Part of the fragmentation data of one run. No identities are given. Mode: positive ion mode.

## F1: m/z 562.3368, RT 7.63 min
strong (>30%): 562.334
medium (5-30%): 252.126 308.146 322.163 338.154 344.223 394.181 395.186 476.295
weak (<5%): 93.067 148.072 194.077 249.150 278.094 362.227 397.217 415.673 458.288 477.294 490.320 492.263 559.875

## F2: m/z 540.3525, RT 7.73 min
strong (>30%): 522.341 523.343
medium (5-30%): 193.193 290.241 300.146 302.160 316.170 452.341 480.994 510.020 524.348
weak (<5%): 114.071 138.091 179.184 290.266 343.019 464.280 467.320 498.498 507.514 523.431 523.570

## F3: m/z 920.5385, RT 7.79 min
strong (>30%): 203.124 255.098 266.089 299.956 408.179 453.956 460.262 464.190 465.190 540.302 548.117 562.296 612.099 677.971 678.983 720.381 790.015 804.426 821.200 917.517 918.517 920.543

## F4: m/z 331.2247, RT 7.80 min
strong (>30%): 331.225
medium (5-30%): 71.086 282.717 291.183 304.912 329.132
weak (<5%): 221.151 230.252 240.246 306.182 309.678 329.039 329.186

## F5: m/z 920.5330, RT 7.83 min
strong (>30%): 211.081 540.307 696.832 717.377 752.932 789.987 872.700 918.528 920.521
medium (5-30%): 245.124 392.161 409.180 495.269 504.355 525.349 562.295 619.255 759.895 805.432 853.283 873.488 917.546

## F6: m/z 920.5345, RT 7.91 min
strong (>30%): 293.214 363.210 402.156 433.166 464.208 535.386 563.305 565.304 591.330 621.435 664.360 678.942 702.839 707.321 743.486 789.996 805.459 810.733 835.745 878.618 918.515 920.527

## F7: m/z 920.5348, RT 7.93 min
strong (>30%): 158.965 191.109 228.116 244.921 273.171 336.146 373.262 377.230 402.152 485.821 533.289 546.296 546.613 546.822 588.797 677.964 692.504 749.964 774.398 804.404 833.652 917.517

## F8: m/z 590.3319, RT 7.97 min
strong (>30%): 590.328
medium (5-30%): 344.219 458.285 459.292 530.309
weak (<5%): 160.079 179.173 207.172 223.135 226.946 276.230 294.948 336.252 345.221 350.275 360.227 460.297 461.950 475.293 485.212 512.905 531.309

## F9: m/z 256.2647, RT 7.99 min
strong (>30%): 256.264
medium (5-30%): 139.049 144.136 250.948
weak (<5%): 66.926 107.961 144.065 185.150 197.032 206.005 215.148 231.053 232.041 234.945

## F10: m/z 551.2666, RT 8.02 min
strong (>30%): 551.263
medium (5-30%): 144.935 158.966 194.079 281.931 288.922 327.088 336.854 344.226 345.225 362.141 380.170 418.895 421.220 422.237 463.228 476.292 504.189 533.256 548.321 548.387 549.319

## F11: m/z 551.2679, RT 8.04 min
strong (>30%): 548.316 551.263
medium (5-30%): 246.068 266.173 288.918 333.226 345.737 407.835 420.154 433.245 449.224 451.254 461.241 480.293 495.285 527.704 533.261 533.303 536.363 537.511 549.282 549.317

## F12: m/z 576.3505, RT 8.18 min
strong (>30%): 576.350
medium (5-30%): 140.128 191.038 201.168 226.951 249.154 250.071 251.121 267.122 308.152 314.167 324.141 347.175 372.253 380.167 380.243 381.164 486.330 487.324 510.842 561.788 565.124

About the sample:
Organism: Cyanobacteria
Instrument: maXis
Preparation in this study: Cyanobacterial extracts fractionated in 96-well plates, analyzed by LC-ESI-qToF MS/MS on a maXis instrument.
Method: LC-ESI-qToF MS/MS, maXis
Project: Cyanobacteria
